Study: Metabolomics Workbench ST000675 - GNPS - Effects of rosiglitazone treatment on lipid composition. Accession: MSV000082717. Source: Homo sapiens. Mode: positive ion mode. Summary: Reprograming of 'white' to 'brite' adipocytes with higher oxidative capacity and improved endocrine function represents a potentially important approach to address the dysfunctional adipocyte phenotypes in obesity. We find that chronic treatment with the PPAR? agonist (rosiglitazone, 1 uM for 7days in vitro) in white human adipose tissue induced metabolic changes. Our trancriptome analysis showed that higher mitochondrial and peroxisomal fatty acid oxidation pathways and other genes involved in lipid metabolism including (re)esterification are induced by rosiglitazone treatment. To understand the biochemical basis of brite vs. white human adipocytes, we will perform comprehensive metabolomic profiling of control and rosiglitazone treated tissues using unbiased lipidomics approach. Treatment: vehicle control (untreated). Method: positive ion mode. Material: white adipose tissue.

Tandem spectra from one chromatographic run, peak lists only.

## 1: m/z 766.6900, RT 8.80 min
mz 102.1291 intens 100;
mz 577.5177 intens 95;
mz 493.3919 intens 19;
mz 467.3788 intens 7;
mz 581.5432 intens 6;
mz 74.1010 intens 4

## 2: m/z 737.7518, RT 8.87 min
mz 604.5260 intens 100;
mz 438.3622 intens 86;
mz 439.3693 intens 83;
mz 437.3550 intens 69;
mz 737.7505 intens 50;
mz 440.3715 intens 49;
mz 603.5254 intens 43;
mz 436.3515 intens 43;
mz 720.6112 intens 33;
mz 520.4351 intens 32;
mz 519.4318 intens 27;
mz 550.4813 intens 22;
mz 522.4480 intens 20;
mz 88.1136 intens 20;
mz 602.5170 intens 18;
mz 465.3856 intens 18;
mz 549.4803 intens 17;
mz 491.4028 intens 15

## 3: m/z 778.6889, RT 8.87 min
mz 778.6836 intens 100;
mz 88.1140 intens 28;
mz 575.5026 intens 19;
mz 549.4878 intens 9;
mz 521.4561 intens 5;
mz 577.5184 intens 5;
mz 743.6185 intens 5;
mz 467.4082 intens 4;
mz 547.4725 intens 3;
mz 761.6295 intens 3;
mz 505.3864 intens 2;
mz 519.4346 intens 1;
mz 495.4389 intens 1

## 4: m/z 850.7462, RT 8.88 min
mz 850.7379 intens 100;
mz 815.7085 intens 71;
mz 559.4697 intens 30;
mz 561.4865 intens 24;
mz 573.4822 intens 23;
mz 535.4708 intens 19;
mz 549.4880 intens 16;
mz 577.5160 intens 15;
mz 563.5013 intens 11;
mz 833.7139 intens 10;
mz 551.4277 intens 9;
mz 547.4699 intens 8;
mz 575.5030 intens 7;
mz 587.5004 intens 7;
mz 551.4996 intens 6;
mz 533.4537 intens 5;
mz 797.7009 intens 5;
mz 603.5319 intens 4

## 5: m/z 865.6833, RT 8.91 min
mz 865.6866 intens 100;
mz 830.7258 intens 80;
mz 576.5042 intens 74;
mz 550.4886 intens 56;
mz 848.7373 intens 47;
mz 575.5007 intens 43;
mz 574.4883 intens 40;
mz 549.4863 intens 31;
mz 548.4730 intens 27;
mz 573.4840 intens 24;
mz 547.4705 intens 23;
mz 592.4938 intens 11;
mz 602.5184 intens 8;
mz 591.4888 intens 8;
mz 829.7236 intens 6;
mz 578.5168 intens 5;
mz 847.7350 intens 4;
mz 601.5206 intens 3

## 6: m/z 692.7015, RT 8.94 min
mz 692.6982 intens 100;
mz 577.5231 intens 36;
mz 408.3276 intens 16;
mz 409.3206 intens 12;
mz 634.6561 intens 11;
mz 59.0633 intens 10;
mz 407.3299 intens 3;
mz 392.3852 intens 2

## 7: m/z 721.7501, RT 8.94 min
mz 721.7531 intens 100;
mz 88.1144 intens 42;
mz 686.6163 intens 17;
mz 634.6465 intens 14;
mz 338.2753 intens 4;
mz 704.6279 intens 4;
mz 606.5623 intens 3;
mz 576.5010 intens 3;
mz 337.2752 intens 3;
mz 424.3871 intens 2;
mz 448.3506 intens 2

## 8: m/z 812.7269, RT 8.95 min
mz 523.4722 intens 100;
mz 812.7246 intens 97;
mz 521.4564 intens 82;
mz 549.4912 intens 41;
mz 795.7027 intens 22;
mz 551.5001 intens 18;
mz 777.6976 intens 14;
mz 539.4607 intens 14;
mz 538.4529 intens 12;
mz 567.4898 intens 9;
mz 579.5257 intens 9;
mz 578.5228 intens 7;
mz 495.4405 intens 6;
mz 524.4757 intens 6;
mz 566.4816 intens 5;
mz 577.5151 intens 5;
mz 525.4818 intens 5

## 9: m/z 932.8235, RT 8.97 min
mz 633.5023 intens 100;
mz 897.7437 intens 91;
mz 603.5319 intens 67;
mz 881.7435 intens 48;
mz 632.4966 intens 45;
mz 615.4961 intens 38;
mz 915.7602 intens 32;
mz 879.7357 intens 24;
mz 605.5411 intens 22;
mz 631.4918 intens 22;
mz 604.5377 intens 18;
mz 88.1140 intens 17;
mz 614.4850 intens 17;
mz 602.5234 intens 14;
mz 617.5088 intens 14;
mz 914.7708 intens 13;
mz 601.5146 intens 12;
mz 577.5134 intens 10

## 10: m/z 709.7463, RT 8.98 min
mz 436.3493 intens 100;
mz 576.5028 intens 95;
mz 604.5359 intens 86;
mz 410.3335 intens 81;
mz 412.3490 intens 60;
mz 524.4724 intens 60;
mz 435.3437 intens 56;
mz 409.3299 intens 55;
mz 411.3435 intens 45;
mz 550.4907 intens 34;
mz 709.7490 intens 28;
mz 523.4699 intens 27;
mz 438.3672 intens 20;
mz 575.5030 intens 19;
mz 522.4625 intens 16;
mz 578.5227 intens 16;
mz 463.3752 intens 15;
mz 408.3177 intens 14

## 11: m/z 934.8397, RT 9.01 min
mz 934.8258 intens 100;
mz 899.7656 intens 13;
mz 88.1134 intens 11;
mz 617.5103 intens 10;
mz 615.4953 intens 8;
mz 917.7457 intens 7;
mz 605.5473 intens 6;
mz 775.6388 intens 4;
mz 603.5320 intens 4;
mz 635.5202 intens 4;
mz 577.5153 intens 2;
mz 881.7573 intens 2;
mz 643.5272 intens 2;
mz 589.4804 intens 2;
mz 575.4993 intens 2;
mz 883.7474 intens 2;
mz 491.3741 intens 2;
mz 633.5063 intens 1

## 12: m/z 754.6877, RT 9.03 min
mz 754.6834 intens 100;
mz 523.4703 intens 65;
mz 88.1139 intens 32;
mz 495.4395 intens 13;
mz 577.5180 intens 6;
mz 551.4970 intens 4

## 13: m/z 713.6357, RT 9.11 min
mz 713.6356 intens 100;
mz 580.5254 intens 37;
mz 439.3678 intens 28;
mz 438.3645 intens 21;
mz 579.5253 intens 20;
mz 440.3710 intens 18;
mz 413.3502 intens 16;
mz 412.3506 intens 12;
mz 414.3546 intens 9;
mz 578.5226 intens 7;
mz 437.3608 intens 7;
mz 411.3459 intens 5;
mz 552.4937 intens 5;
mz 551.4953 intens 3;
mz 441.3820 intens 2;
mz 577.5186 intens 2;
mz 524.4641 intens 2;
mz 526.4807 intens 2

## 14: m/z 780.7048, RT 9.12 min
mz 780.6993 intens 100;
mz 88.1140 intens 43;
mz 549.4840 intens 32;
mz 577.5165 intens 25;
mz 521.4543 intens 9;
mz 523.4712 intens 8;
mz 763.6400 intens 2

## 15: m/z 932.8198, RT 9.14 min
mz 615.4982 intens 100;
mz 603.5344 intens 71;
mz 897.7529 intens 59;
mz 881.7584 intens 55;
mz 599.5026 intens 30;
mz 879.7420 intens 21;
mz 914.7772 intens 20;
mz 797.6649 intens 13;
mz 277.2168 intens 11;
mz 601.5194 intens 7;
mz 339.2912 intens 7;
mz 597.4863 intens 6;
mz 261.2213 intens 5;
mz 633.5089 intens 5;
mz 863.7455 intens 5;
mz 533.4218 intens 5;
mz 88.1142 intens 4;
mz 757.6321 intens 4

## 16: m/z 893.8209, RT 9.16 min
mz 858.7521 intens 100;
mz 576.5032 intens 43;
mz 575.4975 intens 28;
mz 602.5172 intens 25;
mz 604.5325 intens 24;
mz 876.7672 intens 24;
mz 578.5149 intens 19;
mz 601.5117 intens 17;
mz 577.5107 intens 16;
mz 603.5285 intens 15;
mz 574.4869 intens 6;
mz 840.7380 intens 5;
mz 857.7456 intens 5;
mz 594.5117 intens 5;
mz 620.5303 intens 5;
mz 600.5049 intens 4;
mz 579.5237 intens 4

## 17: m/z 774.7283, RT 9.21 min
mz 756.7201 intens 100;
mz 573.4843 intens 88;
mz 575.5001 intens 68;
mz 477.3930 intens 53;
mz 501.3896 intens 44;
mz 519.4383 intens 44;
mz 757.6316 intens 41;
mz 551.4907 intens 37;
mz 479.4093 intens 35;
mz 601.5198 intens 34;
mz 475.3774 intens 28;
mz 517.4273 intens 27;
mz 503.4034 intens 26;
mz 515.4060 intens 21;
mz 547.4704 intens 20;
mz 489.3922 intens 19;
mz 550.4856 intens 19;
mz 559.4723 intens 17

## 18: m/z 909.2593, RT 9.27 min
mz 577.5167 intens 100;
mz 601.5175 intens 62;
mz 617.5123 intens 44;
mz 575.5009 intens 37;
mz 909.2489 intens 30;
mz 857.7528 intens 28;
mz 591.4989 intens 26;
mz 873.7434 intens 16;
mz 599.5034 intens 14;
mz 597.4881 intens 8;
mz 731.6116 intens 6;
mz 891.6997 intens 5;
mz 745.6262 intens 5;
mz 839.7416 intens 4;
mz 339.2897 intens 4;
mz 467.3698 intens 4

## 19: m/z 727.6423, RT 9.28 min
mz 727.6519 intens 100;
mz 453.3783 intens 19;
mz 580.5236 intens 15;
mz 454.3861 intens 13;
mz 552.4983 intens 12;
mz 428.3643 intens 9;
mz 551.4966 intens 7;
mz 455.3975 intens 7;
mz 426.3619 intens 7;
mz 452.3828 intens 6;
mz 578.5194 intens 5;
mz 594.5407 intens 5;
mz 692.6431 intens 5;
mz 451.3775 intens 5;
mz 482.4345 intens 4;
mz 425.3528 intens 4;
mz 579.5351 intens 4;
mz 566.5140 intens 4

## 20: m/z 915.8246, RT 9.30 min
mz 617.5132 intens 100;
mz 616.5011 intens 84;
mz 602.5214 intens 70;
mz 618.5166 intens 67;
mz 898.7542 intens 61;
mz 615.4977 intens 46;
mz 601.5181 intens 38;
mz 600.5073 intens 9;
mz 604.5363 intens 8;
mz 576.5053 intens 7;
mz 880.7437 intens 7;
mz 620.5316 intens 6;
mz 599.5026 intens 5;
mz 642.5172 intens 4;
mz 575.5041 intens 4

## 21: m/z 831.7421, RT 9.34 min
mz 814.6635 intens 100;
mz 551.5007 intens 93;
mz 575.5043 intens 82;
mz 577.5203 intens 71;
mz 549.4865 intens 50;
mz 604.5402 intens 30;
mz 534.4272 intens 23;
mz 614.4855 intens 16;
mz 531.4037 intens 16;
mz 313.2702 intens 16;
mz 813.7302 intens 14;
mz 813.7650 intens 14;
mz 532.4171 intens 13;
mz 532.3980 intens 13;
mz 579.5372 intens 12;
mz 586.4550 intens 11;
mz 796.6487 intens 10;
mz 560.4328 intens 9

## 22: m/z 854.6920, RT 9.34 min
mz 563.5027 intens 100;
mz 837.6614 intens 92;
mz 854.6824 intens 75;
mz 565.5161 intens 58;
mz 537.4916 intens 56;
mz 549.4842 intens 38;
mz 577.5175 intens 31;
mz 837.7395 intens 26;
mz 551.5025 intens 25;
mz 591.5476 intens 19;
mz 578.5238 intens 19;
mz 819.7354 intens 18;
mz 819.6589 intens 14;
mz 581.4974 intens 11;
mz 819.7548 intens 9;
mz 579.5068 intens 8;
mz 553.5279 intens 8;
mz 581.5286 intens 8

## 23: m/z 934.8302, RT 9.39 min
mz 605.5476 intens 100;
mz 899.7661 intens 82;
mz 615.4954 intens 76;
mz 883.7702 intens 75;
mz 617.5093 intens 73;
mz 601.5134 intens 35;
mz 916.7918 intens 29;
mz 599.5024 intens 27;
mz 881.7548 intens 27;
mz 88.1137 intens 26;
mz 603.5324 intens 22;
mz 277.2150 intens 17;
mz 643.5269 intens 12;
mz 799.6729 intens 12;
mz 589.4778 intens 10;
mz 261.2202 intens 9;
mz 577.5189 intens 7;
mz 865.7570 intens 6

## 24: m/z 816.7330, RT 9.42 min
mz 799.6702 intens 100;
mz 519.4351 intens 79;
mz 599.4934 intens 52;
mz 520.4440 intens 45;
mz 521.4460 intens 44;
mz 518.4276 intens 42;
mz 601.5081 intens 30;
mz 545.4507 intens 26;
mz 517.4193 intens 25;
mz 598.4850 intens 24;
mz 600.5043 intens 20;
mz 573.4801 intens 19;
mz 547.4689 intens 18;
mz 571.4628 intens 14;
mz 494.4257 intens 13;
mz 543.4326 intens 13;
mz 781.6543 intens 13;
mz 544.4431 intens 12

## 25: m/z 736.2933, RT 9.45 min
mz 463.3801 intens 100;
mz 549.4865 intens 70;
mz 575.4993 intens 63;
mz 519.4384 intens 45;
mz 603.5545 intens 33;
mz 437.3564 intens 31;
mz 493.4333 intens 29;
mz 439.3897 intens 28;
mz 719.6132 intens 27;
mz 523.4521 intens 23;
mz 519.4203 intens 23;
mz 719.6378 intens 18;
mz 521.4697 intens 15;
mz 308.2930 intens 6

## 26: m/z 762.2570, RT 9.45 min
mz 575.5075 intens 100;
mz 577.5140 intens 99;
mz 489.3974 intens 54;
mz 549.4900 intens 52;
mz 467.3979 intens 48;
mz 745.6470 intens 46;
mz 465.3857 intens 45;
mz 519.4396 intens 41;
mz 523.4704 intens 32;
mz 491.4017 intens 28;
mz 495.4461 intens 27;
mz 547.4800 intens 26;
mz 495.4277 intens 19;
mz 463.3646 intens 18;
mz 489.3754 intens 15;
mz 743.6385 intens 15;
mz 523.4473 intens 13;
mz 463.3965 intens 12

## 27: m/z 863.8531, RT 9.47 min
mz 846.7202 intens 100;
mz 590.4843 intens 87;
mz 589.4825 intens 43;
mz 550.4924 intens 41;
mz 578.5219 intens 32;
mz 552.5046 intens 26;
mz 549.4896 intens 25;
mz 564.4688 intens 24;
mz 116.1440 intens 24;
mz 577.5172 intens 22;
mz 828.7157 intens 21;
mz 576.5089 intens 20;
mz 592.5063 intens 17;
mz 604.5263 intens 16;
mz 603.5300 intens 15;
mz 618.5209 intens 12;
mz 563.4682 intens 11;
mz 551.5073 intens 10

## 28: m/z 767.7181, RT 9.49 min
mz 493.4146 intens 100;
mz 494.4191 intens 86;
mz 578.5100 intens 81;
mz 469.4148 intens 72;
mz 468.4086 intens 67;
mz 550.4808 intens 61;
mz 492.4113 intens 54;
mz 467.3998 intens 53;
mz 549.4758 intens 53;
mz 577.5086 intens 49;
mz 522.4513 intens 46;
mz 470.4168 intens 45;
mz 521.4459 intens 43;
mz 495.4311 intens 36;
mz 580.5256 intens 32;
mz 551.4927 intens 31;
mz 552.4954 intens 30;
mz 466.3949 intens 26

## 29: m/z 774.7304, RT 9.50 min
mz 551.5008 intens 100;
mz 501.3911 intens 53;
mz 520.5071 intens 35;
mz 574.4876 intens 16;
mz 536.5009 intens 10;
mz 518.4941 intens 10;
mz 546.4511 intens 8;
mz 573.4856 intens 6;
mz 546.5181 intens 6;
mz 161.1291 intens 5;
mz 756.6648 intens 5;
mz 494.4164 intens 4;
mz 602.5295 intens 4

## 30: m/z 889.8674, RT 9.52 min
mz 872.7356 intens 100;
mz 616.4985 intens 64;
mz 578.5199 intens 59;
mz 576.5031 intens 39;
mz 590.4819 intens 36;
mz 577.5156 intens 34;
mz 615.4954 intens 29;
mz 854.7280 intens 25;
mz 575.4991 intens 19;
mz 592.4977 intens 16;
mz 589.4854 intens 16;
mz 889.8587 intens 15;
mz 591.4988 intens 11;
mz 116.1425 intens 10;
mz 618.5132 intens 9;
mz 602.5158 intens 5;
mz 277.2148 intens 5;
mz 598.4871 intens 4
